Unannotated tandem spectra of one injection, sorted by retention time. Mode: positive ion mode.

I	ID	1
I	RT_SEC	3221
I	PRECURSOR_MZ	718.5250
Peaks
619.7906, 1;
577.6498, 100;
576.6687, 34;
575.6862, 11;
184.0206, 10

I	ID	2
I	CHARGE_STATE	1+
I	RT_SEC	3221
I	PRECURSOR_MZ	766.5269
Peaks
626.5221, 16;
625.5184, 34;
339.2894, 7;
313.2738, 2;
239.2368, 2;
185.0768, 3;
184.0731, 100;
133.1012, 2;
131.0854, 3;
124.9998, 3;
119.0855, 3;
109.1010, 3;
95.0853, 5;
91.0539, 3

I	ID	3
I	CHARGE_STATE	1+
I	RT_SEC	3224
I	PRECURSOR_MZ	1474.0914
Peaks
1415.3844, 5;
967.8479, 6;
873.9420, 2;
873.2067, 2;
798.8395, 16;
784.7618, 100;
716.8618, 2;
704.7094, 7;
690.7152, 61;
450.5032, 1

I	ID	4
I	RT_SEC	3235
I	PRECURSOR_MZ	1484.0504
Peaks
792.8346, 45;
791.8328, 42;
790.7343, 27;
768.7426, 58;
767.5368, 100;
718.7402, 26;
693.8213, 33;
692.8348, 34;
627.6885, 52;
626.6851, 77;
625.7456, 45;
577.6125, 25;
576.6644, 39;
575.7682, 28

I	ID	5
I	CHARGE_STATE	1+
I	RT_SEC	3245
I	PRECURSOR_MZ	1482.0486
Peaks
1423.1860, 9;
973.9685, 28;
875.8007, 10;
804.7681, 21;
792.7941, 16;
791.7634, 32;
790.6992, 95;
766.7115, 53;
716.6259, 30;
706.6924, 15;
692.6956, 100;
691.7578, 6;
625.7081, 48;
575.7141, 35

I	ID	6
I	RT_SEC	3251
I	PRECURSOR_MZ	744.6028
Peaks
726.7832, 4;
604.4172, 1;
603.6787, 100;
602.7772, 16;
601.6788, 8;
184.9923, 4;
184.0254, 33

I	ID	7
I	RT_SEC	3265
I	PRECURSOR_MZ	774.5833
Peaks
756.5937, 9;
650.6641, 2;
633.6134, 1;
416.2796, 6;
414.3331, 55;
388.3627, 1;
361.2895, 10;
186.0215, 6;
185.0118, 23;
184.0209, 100

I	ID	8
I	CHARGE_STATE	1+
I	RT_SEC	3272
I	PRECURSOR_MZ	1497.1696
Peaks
1438.2799, 2;
949.7812, 96;
949.1705, 9;
914.8910, 2;
890.7549, 1;
869.8844, 2;
780.7236, 11;
767.5988, 1;
766.6982, 100;
745.7561, 3;
731.7255, 68;
713.7430, 3;
526.3990, 1

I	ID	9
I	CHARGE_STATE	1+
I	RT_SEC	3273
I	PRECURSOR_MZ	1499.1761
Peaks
951.7333, 65;
950.7598, 98;
949.7522, 48;
915.8767, 3;
782.6850, 6;
781.7266, 8;
780.8397, 5;
768.7156, 49;
767.7188, 100;
766.7131, 66;
746.8274, 3;
733.7474, 31;
732.7407, 67;
731.7543, 45

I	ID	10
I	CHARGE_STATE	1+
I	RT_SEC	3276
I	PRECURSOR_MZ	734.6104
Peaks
187.0808, 2;
186.0774, 12;
185.0767, 14;
184.0730, 100;
124.9997, 3

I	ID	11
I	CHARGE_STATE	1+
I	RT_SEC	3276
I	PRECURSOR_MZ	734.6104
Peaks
716.7678, 9;
496.4674, 1;
187.0246, 1;
186.0428, 12;
185.0172, 16;
184.0198, 100

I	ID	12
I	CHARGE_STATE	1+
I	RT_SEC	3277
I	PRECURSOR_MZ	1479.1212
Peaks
931.9026, 54;
930.7640, 100;
929.8414, 29;
748.8243, 34;
747.8390, 52;
746.7589, 45;
744.8008, 11;
743.7686, 16;
736.7464, 11;
735.6591, 12;
734.7815, 12;
733.8265, 27;
732.8638, 39;
731.9708, 36

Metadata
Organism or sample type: Papio anubis
Instrument: LTQ Orbitrap Velos (Thermo Scientific)
Material: fetal cardiac tissue
Data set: MetaboLights MTBLS426 - GNPS Sexual dimorphism in the fetal cardiac response to maternal nutrient restriction.
MassIVE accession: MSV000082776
